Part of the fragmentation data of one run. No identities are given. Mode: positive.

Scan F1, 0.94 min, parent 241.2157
(95.0869 40); (97.0993 32); (98.9766 1000); (140.0010 456); (140.0696 37);
(158.9956 141); (159.0322 124); (163.1379 32); (180.9765 219); (181.0309 39);
(200.0245 93); (200.0584 71); (223.1630 50); (241.2163 241)

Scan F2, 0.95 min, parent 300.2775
(58.0682 160); (140.1429 188); (177.1115 12); (209.1508 72); (235.1669 69);
(259.1724 18); (261.1823 13); (263.7354 49); (265.2158 27); (275.1972 31);
(283.1807 35); (283.2314 32); (283.2689 13); (300.2771 1000)

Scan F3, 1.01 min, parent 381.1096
(102.1271 120); (103.1288 41); (109.1047 12); (121.0249 26); (149.0582 31);
(151.1116 14); (280.1590 15); (294.2369 15); (307.1899 20); (321.0774 16);
(321.1370 63); (345.2680 22); (363.2937 25); (381.1115 1000)

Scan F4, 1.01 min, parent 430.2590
(88.1142 652); (115.0743 157); (151.0985 103); (268.2577 75); (269.2656 96);
(313.1420 118); (333.2964 494); (350.3246 263); (372.3464 129); (384.3379 131);
(395.3052 75); (413.2288 288); (413.3529 220); (430.2598 1000)

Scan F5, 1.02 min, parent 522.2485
(105.0713 206); (201.1309 44); (202.1293 51); (244.2773 58); (265.0990 110);
(265.1132 107); (304.2042 233); (305.2044 281); (385.1599 256); (504.2949 71);
(505.2221 1000); (505.3169 311); (505.3337 118); (522.2501 587)

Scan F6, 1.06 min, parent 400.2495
(88.0785 42); (88.1135 1000); (187.1188 28); (199.0706 36); (200.0803 21);
(264.2677 62); (299.1628 26); (300.1613 107); (318.1121 20); (365.3048 22);
(382.2913 32); (383.3169 35); (400.2516 841)

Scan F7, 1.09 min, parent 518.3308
(89.0626 62); (104.1110 44); (133.0853 89); (184.0706 143); (227.1931 48);
(239.1463 86); (240.2748 46); (381.3073 70); (421.3548 649); (438.3749 713);
(483.2844 31); (483.3639 86); (501.3345 53); (518.3298 1000)

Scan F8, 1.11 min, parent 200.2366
(54.9882 58); (57.0737 29); (71.9553 44); (98.9762 1000); (140.0021 203);
(158.9979 113); (159.0347 90); (200.2384 739)

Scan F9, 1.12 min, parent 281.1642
(84.0816 24); (121.0260 40); (121.0350 29); (122.0335 30); (147.1149 26);
(149.0227 572); (150.0267 843); (151.0280 1000); (205.0837 47); (206.0871 71);
(206.0978 27); (207.0901 183); (263.2381 78); (281.1653 353)

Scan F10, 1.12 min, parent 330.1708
(91.0555 662); (121.0296 21); (149.0238 1000); (205.0853 420); (239.0697 67);
(263.2047 22); (277.2422 22); (281.2104 21); (289.1543 80); (295.2220 26);
(295.2632 45); (313.1444 884); (313.2566 41); (330.1692 34)

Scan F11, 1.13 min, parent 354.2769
(59.0622 110); (88.1134 1000); (103.0826 46); (121.1030 78); (191.1839 55);
(268.1665 56); (271.9409 84); (277.2622 38); (294.9046 39); (319.2609 71);
(337.2150 84); (337.2789 211); (337.3259 42); (354.2744 871)

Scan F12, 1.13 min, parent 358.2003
(135.0835 27); (184.1209 29); (191.1121 29); (229.0416 25); (256.9644 194);
(281.2506 27); (284.2365 216); (285.2393 1000); (309.2055 28); (309.2330 27);
(323.2903 35); (341.0933 360); (341.2709 26); (341.3016 57)

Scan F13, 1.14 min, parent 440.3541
(89.0618 42); (99.0059 25); (123.0822 23); (133.0884 38); (177.1180 22);
(180.9808 25); (191.1797 23); (229.2161 41); (265.1528 27); (283.1780 217);
(405.3323 38); (423.2563 26); (423.3347 398); (440.3536 1000)

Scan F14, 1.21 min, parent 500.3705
(59.0629 10); (60.0823 12); (88.1089 12); (101.0712 11); (101.1086 16);
(102.1269 353); (164.0069 10); (230.2461 10); (337.2847 29); (465.2623 12);
(483.2490 33); (483.3266 12); (498.7690 38); (500.3702 1000)

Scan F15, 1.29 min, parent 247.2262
(95.0826 73); (107.0527 180); (121.0284 852); (121.1011 82); (149.0603 1000);
(177.0977 165); (177.1043 99); (186.9941 204); (187.0025 102); (188.0888 102);
(191.1782 137); (229.1557 150); (230.1482 56); (247.2235 195)

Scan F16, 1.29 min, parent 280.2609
(121.0289 41); (122.0321 38); (149.0237 1000); (150.0267 980); (205.0860 71);
(206.0894 195)

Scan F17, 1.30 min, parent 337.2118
(59.0634 1000); (135.0816 30); (149.0684 28); (151.1036 28); (163.1127 28);
(189.1287 28); (201.0464 25); (215.1386 25); (255.1434 33); (266.1932 32);
(279.1004 71); (296.2362 81); (319.2618 28); (337.2126 792)

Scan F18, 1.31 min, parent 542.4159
(89.0628 70); (104.1092 70); (133.0850 102); (146.9814 125); (230.2467 293);
(247.2365 80); (337.2604 53); (337.2748 127); (359.2567 83); (371.2218 56);
(381.1537 85); (441.1739 61); (483.2497 1000); (525.3994 757)

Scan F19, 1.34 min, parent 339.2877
(59.0622 132); (121.0280 398); (149.0594 1000); (149.0977 206); (161.0939 203);
(189.1245 300); (217.1236 174); (227.0784 216); (239.1045 156); (256.9631 337);
(267.1387 244); (283.1419 509); (321.1834 248); (321.2694 256)

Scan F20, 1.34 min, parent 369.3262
(149.0594 14); (171.1163 126); (173.1029 8); (183.1145 35); (185.1140 10);
(199.1442 11); (226.1600 12); (247.1302 17); (254.1909 10); (255.2108 152);
(284.2363 352); (312.2659 361); (327.0727 12); (369.3250 1000)

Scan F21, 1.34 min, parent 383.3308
(59.0621 12); (145.0965 9); (149.0598 10); (157.0980 9); (219.1342 14);
(253.1933 10); (257.0005 10); (277.1573 15); (291.1761 9); (301.1419 190);
(323.1094 7); (325.2861 11); (366.3095 12); (383.3257 1000)

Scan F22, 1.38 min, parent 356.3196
(59.0646 111); (111.0839 48); (121.1012 53); (149.1339 86); (151.1477 47);
(227.0867 198); (283.1463 381); (298.2916 70); (303.2654 61); (320.2559 96);
(321.2804 495); (338.3303 47); (339.2072 419); (339.2891 1000)

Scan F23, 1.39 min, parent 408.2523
(88.1136 1000); (130.1588 259); (149.0247 502); (167.0305 133); (172.1155 461);
(207.0326 127); (209.0331 170); (225.0606 221); (283.0457 198); (299.0838 255);
(321.1499 409); (391.1025 349); (391.2793 443); (391.3109 512)

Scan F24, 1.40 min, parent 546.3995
(89.0622 20); (133.0880 27); (165.0908 15); (177.1137 24); (184.0736 103);
(247.2103 28); (291.2328 49); (335.2599 23); (403.2162 14); (403.2358 51);
(485.2047 15); (529.2627 16); (529.3715 236); (546.3989 1000)

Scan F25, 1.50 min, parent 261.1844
(93.0331 53); (98.9768 178); (99.9774 64); (121.0283 322); (135.0799 60);
(149.0590 562); (149.0928 63); (158.9993 71); (160.0000 52); (189.1259 57);
(203.1406 62); (205.1253 68); (243.1760 51); (261.1845 1000)

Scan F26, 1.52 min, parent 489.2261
(105.0686 222); (119.0409 21); (211.0587 29); (229.0838 20); (249.1168 83);
(357.3015 155); (360.2021 50); (369.1806 82); (383.1511 167); (392.3472 76);
(409.3743 20); (429.2518 88); (472.3454 171); (489.2268 1000)

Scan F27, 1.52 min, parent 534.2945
(59.0629 7); (104.1060 14); (105.0659 9); (249.1106 13); (256.2938 7);
(369.1625 6); (411.1001 9); (457.2726 9); (475.2157 173); (475.2434 29);
(478.2442 7); (489.2067 21); (489.2452 41); (534.2879 1000)

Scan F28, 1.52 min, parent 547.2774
(59.0621 72); (165.0930 17); (177.1074 29); (184.0716 126); (185.0780 53);
(209.1182 19); (247.2002 28); (269.2130 19); (291.2284 43); (292.2365 36);
(404.2188 27); (529.3761 38); (530.3768 316); (547.2847 1000)

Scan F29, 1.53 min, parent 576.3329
(88.1125 166); (149.0212 85); (279.1567 96); (280.1555 64); (281.1725 170);
(298.3060 176); (459.2465 159); (459.2663 54); (479.3893 184); (496.4185 244);
(518.2927 87); (518.3122 231); (518.3439 166); (576.3297 1000)

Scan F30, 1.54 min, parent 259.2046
(98.9762 256); (107.0496 261); (121.0696 108); (133.0650 112); (135.0807 502);
(147.0793 232); (158.0113 353); (161.0936 94); (175.1099 91); (189.1237 111);
(199.0386 109); (203.1448 256); (242.1372 66); (259.2034 1000)

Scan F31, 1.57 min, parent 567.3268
(59.0635 12); (214.2555 32); (235.1481 27); (301.1461 23); (505.1630 49);
(507.1390 40); (507.1628 20); (509.1664 10); (523.0809 20); (523.1939 40);
(567.3263 1000)

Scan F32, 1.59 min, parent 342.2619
(149.0599 21); (163.1102 42); (164.1152 38); (184.1118 26); (220.1438 52);
(269.2182 39); (301.1415 1000); (307.2628 52); (325.2664 29); (325.2811 46);
(342.2626 242)

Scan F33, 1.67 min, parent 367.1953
(59.0616 7); (88.1129 162); (89.1158 56); (179.0350 9); (191.0370 8);
(207.1387 5); (219.0690 11); (231.0727 16); (283.1775 6); (297.1355 11);
(322.3052 34); (349.3054 12); (367.1942 1000)

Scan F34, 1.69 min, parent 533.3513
(59.0634 213); (146.9787 121); (371.1918 128); (392.2855 1000); (392.3405 99);
(431.1755 138); (451.1502 266); (451.2027 106); (473.2590 109); (474.2634 809);
(489.1707 184); (489.1819 203); (515.3765 189); (516.2933 152)

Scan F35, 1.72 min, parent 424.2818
(71.0855 31); (89.0597 37); (95.0865 26); (98.9843 27); (133.0835 46);
(155.0101 349); (177.1120 30); (239.1489 195); (253.2520 96); (407.2545 1000);
(407.3354 474); (424.2815 479)

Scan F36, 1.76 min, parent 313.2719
(91.0546 934); (121.0283 26); (149.0232 1000); (170.1189 35); (181.0806 32);
(205.0840 280); (212.1340 56); (239.0821 31); (253.2127 37); (268.2646 291);
(271.9261 61); (285.2902 40); (295.2343 29); (295.3127 38)

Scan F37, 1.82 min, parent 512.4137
(89.0617 40); (124.9989 43); (133.0822 28); (184.0736 1000); (185.0771 353);
(186.0784 337); (228.2684 34); (257.2473 27); (327.2014 49); (494.3470 95);
(495.3892 239); (495.4355 29); (510.7273 48); (512.4176 320)

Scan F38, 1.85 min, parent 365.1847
(59.0665 45); (135.0789 99); (149.0216 202); (163.1135 101); (185.0444 107);
(201.1268 78); (203.1503 45); (205.0827 45); (255.1316 50); (305.2399 255);
(305.2497 69); (320.2965 205); (347.3466 44); (365.1897 1000)

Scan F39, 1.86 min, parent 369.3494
(59.0644 295); (88.1127 96); (151.1462 126); (282.2785 270); (284.2476 123);
(301.1365 266); (309.0925 231); (309.2401 128); (327.0809 224); (334.2874 280);
(351.2758 109); (351.3188 109); (351.3468 164); (369.3516 1000)

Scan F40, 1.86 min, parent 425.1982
(59.0654 47); (89.0597 40); (134.0861 35); (155.0074 108); (254.2547 79);
(305.2200 53); (322.3056 68); (322.3271 40); (365.1902 73); (365.2205 51);
(408.2628 341); (408.2942 58); (408.3370 354); (425.1983 1000)

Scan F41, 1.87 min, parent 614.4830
(133.0862 36); (177.1084 37); (221.1466 11); (327.2114 12); (327.2766 17);
(335.1293 15); (336.1257 19); (415.2546 115); (451.2163 47); (473.2633 80);
(532.3362 211); (554.3088 25); (597.4482 48); (614.4780 1000)

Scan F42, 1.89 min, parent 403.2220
(59.0668 24); (119.0813 31); (193.0489 26); (283.2614 207); (284.2680 539);
(301.1324 38); (322.2401 22); (343.1948 1000); (344.2075 73); (403.2232 155)

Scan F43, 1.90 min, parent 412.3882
(59.0639 226); (87.0457 26); (88.1150 34); (100.1149 55); (121.0990 30);
(149.0575 22); (205.1936 53); (224.1123 27); (354.3447 78); (394.2688 36);
(394.3878 155); (395.3120 73); (395.3962 36); (412.3902 1000)

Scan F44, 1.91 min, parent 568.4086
(184.0731 121); (492.3437 62); (510.3549 1000); (568.4079 152)

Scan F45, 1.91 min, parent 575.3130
(59.0637 99); (149.0235 151); (150.0258 61); (205.0878 52); (205.0990 20);
(206.0876 52); (206.1044 28); (279.1571 236); (280.1609 196); (297.2332 32);
(493.3507 17); (533.3279 23); (557.3880 23); (575.3098 1000)

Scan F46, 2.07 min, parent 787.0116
(473.2639 235); (532.3376 1000); (533.3466 35); (787.0134 249)

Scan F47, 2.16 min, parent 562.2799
(161.9645 34); (236.0022 25); (284.3299 37); (441.2086 815); (459.2177 33);
(501.1642 41); (502.2600 1000); (503.2533 53); (562.2860 607)

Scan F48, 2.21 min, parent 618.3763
(88.1141 126); (228.2729 19); (340.3513 17); (455.3349 12); (469.3426 15);
(474.2632 12); (477.3635 15); (524.2350 19); (557.1256 33); (558.4453 22);
(582.1849 18); (582.2129 32); (601.3990 30); (618.3781 1000)

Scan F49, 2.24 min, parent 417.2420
(59.0640 79); (295.1967 80); (297.1962 69); (297.2733 36); (298.2820 71);
(335.1211 68); (353.3213 37); (357.1413 34); (357.2385 35); (399.3088 51);
(399.3312 71); (400.2817 31); (400.3333 31); (417.2397 1000)

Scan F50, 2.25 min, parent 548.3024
(119.0857 283); (133.0649 44); (263.1223 51); (263.1324 49); (270.3146 88);
(397.2014 87); (411.1844 42); (489.2349 71); (489.2893 43); (531.2730 1000);
(548.3067 673)

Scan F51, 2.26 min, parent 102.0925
(58.0673 20); (60.0478 1000); (60.0835 425); (84.0828 26); (102.0922 732)

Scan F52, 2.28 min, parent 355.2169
(263.2330 55); (295.1953 1000); (296.1987 26); (313.2041 27); (337.2736 68);
(355.2212 167)

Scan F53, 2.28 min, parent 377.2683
(89.0606 8); (217.0537 17); (256.9638 64); (261.0418 12); (295.1946 312);
(317.1872 31); (335.1764 9); (336.2065 18); (336.2219 17); (377.2650 1000)

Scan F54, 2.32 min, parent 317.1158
(58.0668 8); (98.9711 7); (111.1204 14); (133.1071 8); (149.0565 12);
(196.9140 14); (197.0858 14); (197.1033 21); (256.9675 123); (258.2515 16);
(258.2758 56); (258.2950 21); (259.2833 111); (317.1168 1000)

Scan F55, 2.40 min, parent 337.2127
(59.0637 1000); (279.0913 43); (310.3130 21)

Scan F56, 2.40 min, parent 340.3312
(59.0629 223); (191.1798 49); (239.1423 50); (282.1689 58); (282.2802 1000);
(298.3130 49); (305.2429 112); (305.2812 67); (312.3244 81); (322.2073 107);
(322.3156 69); (322.3462 59); (323.1953 103); (323.2958 175)

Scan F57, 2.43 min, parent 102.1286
(60.0481 1000); (60.0841 285); (102.1288 856)

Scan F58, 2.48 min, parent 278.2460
(98.9753 57); (115.0722 25); (121.0291 18); (149.0230 489); (158.0124 124);
(195.1329 14); (205.0879 76); (218.0737 19); (236.1627 15); (237.1267 15);
(243.1171 41); (260.2431 21); (261.2462 65); (278.2476 1000)

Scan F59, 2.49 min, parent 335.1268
(69.0697 8); (149.0261 87); (149.0626 6); (233.1239 15); (256.9678 36);
(293.2303 13); (317.2299 9); (335.1256 1000)

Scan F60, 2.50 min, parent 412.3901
(59.0636 214); (88.1133 34); (123.0811 18); (128.9551 15); (217.1581 20);
(292.2704 23); (371.2207 210); (376.3035 19); (376.3184 84); (377.3467 26);
(395.2557 39); (395.2985 56); (395.3549 79); (412.3880 1000)

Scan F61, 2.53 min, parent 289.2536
(107.0504 423); (121.0625 30); (135.0806 767); (149.0609 47); (149.0937 69);
(163.1115 1000); (177.0867 47); (177.1308 65); (191.1442 33); (205.1561 188);
(231.1701 66); (233.1906 59); (272.2342 95); (289.2534 639)

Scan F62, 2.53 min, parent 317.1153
(105.0701 8); (149.0576 45); (152.1536 10); (192.1544 15); (256.2672 48);
(256.9540 9); (256.9691 55); (257.0132 9); (257.2658 152); (259.2776 59);
(282.2619 9); (299.1587 59); (300.1507 9); (317.1147 1000)

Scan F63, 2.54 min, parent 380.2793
(60.0835 72); (102.1281 1000); (135.0766 36); (149.0225 62); (193.1459 55);
(222.1482 106); (233.0812 49); (251.0460 145); (279.0844 56); (321.2093 317);
(338.9645 38); (339.1875 50); (363.1736 56); (363.3085 102)

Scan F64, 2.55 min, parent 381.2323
(102.1282 96); (103.1287 36); (289.2476 24); (319.2028 22); (321.2083 1000);
(322.2240 55); (363.3261 55); (381.2362 315)

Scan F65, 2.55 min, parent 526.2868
(104.1041 12); (167.9789 39); (184.0751 115); (186.0745 12); (291.1978 10);
(341.3065 86); (404.2078 18); (406.2023 18); (465.2331 240); (467.2590 26);
(508.2915 14); (508.3719 51); (509.4011 20); (526.2899 1000)

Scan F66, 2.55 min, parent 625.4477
(59.0633 34); (347.2911 62); (347.3087 28); (502.4501 33); (505.2984 33);
(505.3269 33); (527.2767 51); (565.1464 53); (565.1817 89); (625.4481 1000)

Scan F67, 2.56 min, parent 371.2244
(59.0636 209); (102.1266 22); (110.9748 19); (129.0626 29); (229.1204 22);
(285.1222 25); (314.2537 26); (326.3114 73); (336.2956 37); (353.4147 28);
(354.2059 14); (354.3108 35); (354.3679 69); (371.2268 1000)

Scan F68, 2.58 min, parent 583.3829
(203.1420 26); (219.1733 1000); (301.1358 38); (301.1515 35); (303.1443 23);
(304.3004 23); (459.2267 74); (463.1998 29); (479.2404 71); (482.3449 61);
(523.2277 46); (523.2525 31); (525.3852 38); (583.3833 876)

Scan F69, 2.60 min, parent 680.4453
(184.0739 107); (383.1331 12); (439.1968 12); (495.2652 57); (495.4059 162);
(551.3285 86); (607.3868 131); (662.3870 23); (662.4119 18); (663.4507 467);
(680.4425 1000)

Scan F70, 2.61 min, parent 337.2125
(59.0632 1000); (279.0955 44); (337.2122 618)

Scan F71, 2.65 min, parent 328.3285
(59.0633 261); (153.0661 23); (270.2797 29); (280.2954 56); (292.3035 64);
(293.2766 21); (310.3089 1000); (311.2973 213)

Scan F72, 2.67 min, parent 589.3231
(59.0625 75); (310.2938 9); (311.1472 9); (311.2615 24); (425.1683 12);
(428.3113 11); (477.4543 20); (512.2662 12); (529.1929 44); (545.1445 21);
(545.2286 14); (553.0210 16); (553.2401 16); (589.3284 1000)

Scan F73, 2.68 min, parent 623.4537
(89.0586 18); (89.0647 7); (133.0849 41); (177.1103 25); (221.1411 27);
(353.2228 12); (353.2312 10); (395.3006 22); (502.8033 11); (525.3771 8);
(563.3114 9); (606.4266 31); (614.9376 166); (623.4512 1000)

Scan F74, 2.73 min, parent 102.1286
(60.0478 932); (60.0839 253); (102.1287 1000)

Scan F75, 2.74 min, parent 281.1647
(121.0285 33); (122.0333 29); (123.0322 20); (123.0445 23); (149.0228 555);
(150.0262 835); (151.0279 1000); (205.0882 58); (206.0874 57); (207.0904 160);
(239.1491 27); (281.1635 253)

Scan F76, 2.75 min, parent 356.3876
(59.0621 27); (239.1516 20); (296.3376 10); (297.2907 18); (321.2967 22);
(324.2869 10); (324.2986 17); (338.3014 14); (338.3759 381); (339.2730 14);
(339.2970 12); (339.3168 29); (339.3423 47); (356.3852 1000)

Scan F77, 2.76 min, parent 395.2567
(59.0625 396); (88.1145 435); (117.1027 390); (121.0260 312); (135.0850 239);
(149.0615 620); (163.1115 329); (175.1146 409); (273.1832 340); (294.1737 530);
(321.2218 969); (377.3229 500); (377.3421 1000); (378.3256 801)

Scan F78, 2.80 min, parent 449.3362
(59.0633 358); (88.1109 14); (149.0611 25); (171.1436 40); (347.2895 9);
(348.2160 9); (366.1968 10); (388.9926 20); (449.3367 1000)

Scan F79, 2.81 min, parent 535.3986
(89.0618 40); (133.0860 50); (177.1140 59); (221.1384 30); (256.3028 161);
(257.2988 122); (265.1650 25); (393.3331 29); (394.3434 54); (414.7589 30);
(475.2892 36); (517.3329 27); (526.8865 302); (535.3992 1000)

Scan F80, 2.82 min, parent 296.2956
(121.0283 35); (149.0231 1000); (205.0858 203); (279.1604 202); (296.2943 125)

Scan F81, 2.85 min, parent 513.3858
(89.0626 56); (133.0862 47); (177.1135 29); (221.1383 37); (240.2305 94);
(357.3350 26); (379.1701 33); (384.2372 66); (477.2384 22); (496.2531 27);
(496.3616 36); (504.8737 368); (505.3747 31); (513.3889 1000)

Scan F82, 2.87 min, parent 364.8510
(56.9010 8); (58.0685 93); (59.0639 31); (139.0674 12); (140.1428 179);
(149.0284 46); (226.1796 57); (241.0698 31); (252.1938 32); (308.7857 53);
(347.2436 38); (364.8538 1000)

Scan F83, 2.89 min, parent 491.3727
(89.0669 67); (133.0802 60); (177.1113 44); (221.1386 85); (306.1277 57);
(362.2043 36); (362.2226 57); (448.2792 35); (448.2934 58); (474.3007 89);
(474.3307 36); (474.3587 53); (482.8638 559); (491.3749 1000)

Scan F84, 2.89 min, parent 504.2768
(140.1445 87); (161.9610 50); (256.2986 252); (364.8543 363); (365.3170 56);
(365.3520 261); (392.3462 77); (443.2235 1000); (446.2397 41); (461.2351 251);
(461.2690 84); (469.3463 84); (469.4105 84); (487.3238 86)

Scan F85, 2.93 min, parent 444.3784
(59.0643 551); (135.1155 64); (185.1136 64); (256.2993 91); (257.2976 51);
(311.2935 1000); (363.2977 82); (377.3148 52); (391.2704 42); (395.3103 64);
(399.2677 43); (409.3510 79); (427.3264 92); (427.3938 133)

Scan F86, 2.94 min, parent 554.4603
(207.0316 96); (223.0631 254); (256.2976 78); (266.9975 168); (281.0502 256);
(297.0843 79); (341.0139 68); (355.0709 671); (371.0992 1000); (445.1233 54);
(519.1364 64); (537.1542 59); (537.4368 131); (554.4645 586)

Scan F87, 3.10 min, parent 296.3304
(121.0286 27); (149.0234 1000); (205.0853 198); (279.1589 237); (296.3314 346)

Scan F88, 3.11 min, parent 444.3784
(59.0632 263); (256.3064 18); (309.2099 85); (310.2142 260); (311.2996 14);
(325.3154 16); (366.2391 8); (384.2482 26); (384.2646 16); (427.2628 8);
(427.3232 17); (427.3586 25); (427.3918 10); (444.3805 1000)

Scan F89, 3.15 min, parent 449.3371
(59.0631 145); (104.9931 75); (315.2249 78); (367.2810 1000); (389.2639 228);
(449.3336 431)

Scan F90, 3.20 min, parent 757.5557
(367.2805 56); (413.2676 1000); (695.5103 30); (697.4750 45); (757.5473 313)

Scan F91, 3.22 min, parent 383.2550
(271.1990 22); (301.1411 364); (309.2067 48); (323.2242 857); (324.2340 25);
(365.3323 68); (366.3414 41); (383.2555 1000)

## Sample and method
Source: Mus musculus
Strain: C57BL/6
Material: dorsal root ganglia
Time: 24 weeks of age
Treatment: high-fat diet plus streptozotocin
Dataset: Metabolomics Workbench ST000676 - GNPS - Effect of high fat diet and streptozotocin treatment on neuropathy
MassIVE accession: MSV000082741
